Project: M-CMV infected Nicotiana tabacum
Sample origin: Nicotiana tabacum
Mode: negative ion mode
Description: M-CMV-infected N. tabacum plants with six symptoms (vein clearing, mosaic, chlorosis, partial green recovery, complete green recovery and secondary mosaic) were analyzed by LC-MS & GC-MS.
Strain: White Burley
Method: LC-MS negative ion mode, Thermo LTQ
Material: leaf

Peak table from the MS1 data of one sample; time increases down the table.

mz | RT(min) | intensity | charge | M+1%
946.8 | 5.32 | 7.5e3 | - | -
599.5 | 5.33 | 2.5e4 | 1 | 32
271.3 | 5.33 | 1.5e4 | - | -
317.4 | 5.33 | 1.2e4 | - | -
745.5 | 5.33 | 8.5e3 | 1 | 53
299.4 | 5.34 | 1.1e5 | 1 | 25
539.5 | 5.34 | 1.6e4 | 1 | 34
541.5 | 5.34 | 7.8e3 | 1 | 42
297.4 | 5.34 | 1.5e5 | 1 | 21
613.5 | 5.34 | 5.0e4 | 1 | 35
669.6 | 5.34 | 1.7e4 | 1 | 46
306.4 | 5.34 | 8.4e3 | - | -
309.3 | 5.35 | 3.1e4 | - | -
593.3 | 5.35 | 2.5e4 | 1 | 38
671.6 | 5.35 | 1.4e4 | 1 | 40
372.3 | 5.35 | 1.2e4 | - | -
395.1 | 5.35 | 8.5e3 | - | -
323.4 | 5.35 | 6.7e3 | - | -
311.3 | 5.36 | 1.9e5 | 1 | 20
627.5 | 5.36 | 1.3e5 | 1 | 38
373.0 | 5.36 | 3.2e4 | 1 | 23
677.2 | 5.36 | 2.7e4 | 1 | 43
577.5 | 5.36 | 1.6e4 | 1 | 25
184.1 | 5.36 | 1.4e4 | - | -
988.9 | 5.36 | 1.1e4 | - | -
938.7 | 5.36 | 6.5e3 | - | -
913.4 | 5.37 | 6.3e4 | - | -
269.3 | 5.37 | 3.6e4 | 1 | 20
685.6 | 5.37 | 1.9e4 | 1 | 44
684.6 | 5.37 | 8.1e3 | - | -
676.6 | 5.37 | 6.8e3 | - | -
641.5 | 5.37 | 2.0e5 | 1 | 39
320.5 | 5.37 | 4.6e4 | 1 | 31
431.4 | 5.37 | 1.7e4 | 1 | 21
691.5 | 5.37 | 1.3e4 | 1 | 67
235.3 | 5.37 | 6.8e3 | - | -
421.4 | 5.37 | 6.3e3 | - | -
254.5 | 5.38 | 4.9e6 | 1 | 14
253.5 | 5.38 | 1.1e6 | - | -
509.5 | 5.38 | 1.4e5 | 1 | 31
508.5 | 5.38 | 1.1e5 | - | -
300.3 | 5.38 | 1.9e4 | 1 | 29
352.2 | 5.38 | 6.6e3 | - | -
586.4 | 5.38 | 6.3e3 | - | -
252.5 | 5.39 | 1.4e5 | - | -
505.4 | 5.39 | 3.1e4 | 1 | 27
507.7 | 5.39 | 2.6e4 | - | -
353.3 | 5.39 | 2.2e4 | 1 | 21
251.4 | 5.39 | 2.1e4 | - | -
699.8 | 5.39 | 1.1e4 | - | -
700.6 | 5.39 | 8.5e3 | 1 | 54
751.5 | 5.39 | 7.5e3 | - | -
655.6 | 5.39 | 3.5e5 | 1 | 36
327.4 | 5.39 | 5.9e4 | - | -
227.3 | 5.40 | 1.1e5 | 1 | 17
653.5 | 5.40 | 1.8e4 | 1 | 42
723.6 | 5.40 | 1.0e4 | - | -
527.5 | 5.40 | 1.0e4 | 1 | 31
277.4 | 5.41 | 1.5e5 | 1 | 20
914.4 | 5.41 | 3.0e4 | - | -
397.4 | 5.41 | 1.2e4 | - | -
635.2 | 5.41 | 8.1e3 | 1 | 36
711.6 | 5.41 | 6.2e3 | - | -
669.6 | 5.41 | 2.8e5 | 1 | 40
334.5 | 5.41 | 5.4e4 | 1 | 13
295.4 | 5.41 | 2.2e4 | 1 | 26
333.5 | 5.41 | 1.9e4 | - | -
667.6 | 5.41 | 1.7e4 | - | -
751.2 | 5.41 | 1.2e4 | - | -
441.5 | 5.41 | 7.0e3 | - | -
725.7 | 5.41 | 6.0e3 | 1 | 72
325.3 | 5.42 | 2.8e5 | 1 | 21
386.9 | 5.42 | 4.1e4 | 1 | 19
541.5 | 5.42 | 1.8e4 | 1 | 31
221.3 | 5.42 | 7.5e3 | - | -
409.2 | 5.42 | 7.4e3 | - | -
841.6 | 5.42 | 6.2e3 | 1 | 50
293.4 | 5.43 | 5.3e4 | 1 | 14
476.5 | 5.43 | 5.9e3 | - | -
683.7 | 5.44 | 5.6e4 | 1 | 43
681.6 | 5.44 | 3.6e4 | 1 | 53
341.4 | 5.44 | 1.5e4 | - | -
301.3 | 5.44 | 6.5e4 | 1 | 24
695.6 | 5.45 | 5.7e4 | 1 | 42
595.5 | 5.45 | 1.3e4 | - | -
244.3 | 5.45 | 7.2e3 | 1 | 18
271.3 | 5.46 | 4.5e4 | 1 | 17
697.6 | 5.46 | 4.4e4 | 1 | 44
433.4 | 5.46 | 3.0e4 | 1 | 19
485.3 | 5.46 | 2.4e4 | 1 | 24
270.5 | 5.46 | 1.5e4 | - | -
653.4 | 5.46 | 1.5e4 | - | -
348.5 | 5.46 | 1.1e4 | - | -
269.4 | 5.46 | 1.1e4 | - | -
262.3 | 5.46 | 6.8e3 | 1 | 20
297.4 | 5.46 | 2.4e4 | - | -
507.5 | 5.46 | 2.0e4 | 1 | 25
769.6 | 5.46 | 6.0e3 | - | -
481.4 | 5.47 | 1.2e5 | 1 | 33
241.3 | 5.47 | 4.3e4 | - | -
